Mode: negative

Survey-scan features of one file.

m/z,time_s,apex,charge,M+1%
173.872,422,1.2e1,-,-
127.875,422,2.4e1,-,-
115.920,422,2.3e1,-,-
168.834,422,2.3e1,-,-
197.855,422,6.1e0,-,-
174.831,423,1.5e1,-,-
262.861,423,9.0e0,-,-
122.892,423,7.1e0,-,-
178.981,423,7.1e0,-,-
197.808,424,1.9e1,-,-
146.938,424,1.1e1,-,-
183.013,425,1.2e1,-,-
118.990,425,7.9e0,-,-
218.864,426,1.2e1,-,-
101.942,426,1.0e1,-,-
114.933,426,8.4e0,-,-
176.829,427,6.7e0,-,-
125.871,427,3.1e1,-,-
141.866,427,1.2e1,-,-
161.871,427,1.1e1,-,-
180.856,428,7.1e0,-,-
103.918,428,1.3e1,-,-
102.946,429,2.5e1,-,-
178.978,429,1.2e1,-,-
174.833,429,2.2e1,-,-
117.924,429,1.1e1,-,-
138.868,429,7.1e0,-,-
157.860,430,6.4e0,-,-
170.832,430,3.6e1,-,-
117.928,430,2.0e1,-,-
161.860,430,1.4e1,-,-
199.806,431,1.3e1,-,-
123.903,431,9.1e0,-,-
136.871,431,7.1e0,-,-
159.873,432,1.0e1,-,-
170.834,432,3.5e1,-,-
134.984,432,1.1e1,-,-
118.932,433,7.6e0,-,-
262.862,433,7.1e0,-,-
137.007,434,3.5e1,-,-
172.834,434,3.1e1,-,-
123.895,434,7.4e0,-,-
141.869,435,1.1e1,-,-
751.413,435,6.1e0,-,-
206.974,435,1.2e1,-,-
100.930,436,1.2e1,-,-
174.879,436,9.1e0,-,-
143.866,437,6.1e0,-,-
197.808,437,2.6e1,-,-
168.836,438,3.4e1,-,-
127.871,438,2.6e1,-,-
173.869,438,1.3e1,-,-
134.898,439,8.7e0,-,-
162.840,439,3.1e1,-,-
160.845,439,2.6e1,-,-
122.892,439,6.1e0,-,-
136.870,440,1.1e1,-,-
174.881,440,8.1e0,-,-
242.176,441,1.8e1,-,-
161.047,441,6.1e0,-,-
195.811,441,2.5e1,-,-
117.930,441,1.6e1,-,-
218.868,441,1.2e1,-,-
101.940,442,1.0e1,-,-
138.869,442,8.1e0,-,-
476.104,442,1.2e1,-,-
134.878,443,1.0e1,-,-
217.854,443,8.1e0,-,-
195.808,443,2.0e1,-,-
115.923,444,1.7e1,-,-
100.932,444,1.0e1,-,-
170.836,444,3.5e1,-,-
137.009,444,3.5e1,-,-
183.009,445,9.1e0,-,-
141.870,445,9.1e0,-,-
172.829,446,3.7e1,-,-
134.987,446,1.3e1,-,-
117.929,446,1.5e1,-,-
145.932,446,1.1e1,-,-
164.841,446,9.7e0,-,-
127.870,447,3.0e1,-,-
146.937,447,1.7e1,-,-
102.952,448,1.8e1,-,-
173.874,448,1.1e1,-,-
178.861,449,1.0e1,-,-
172.832,449,3.4e1,-,-
100.927,449,1.1e1,-,-
134.887,450,1.5e1,-,-
114.933,450,9.1e0,-,-
160.843,451,3.4e1,-,-
162.839,451,2.8e1,-,-
159.866,451,1.0e1,-,-
129.874,451,8.1e0,-,-
178.973,454,8.1e0,-,-
174.827,454,1.1e1,-,-
112.988,455,7.1e0,-,-
205.834,456,8.1e0,-,-
199.805,457,1.7e1,-,-
162.983,457,8.5e0,-,-
173.884,457,6.2e0,-,-
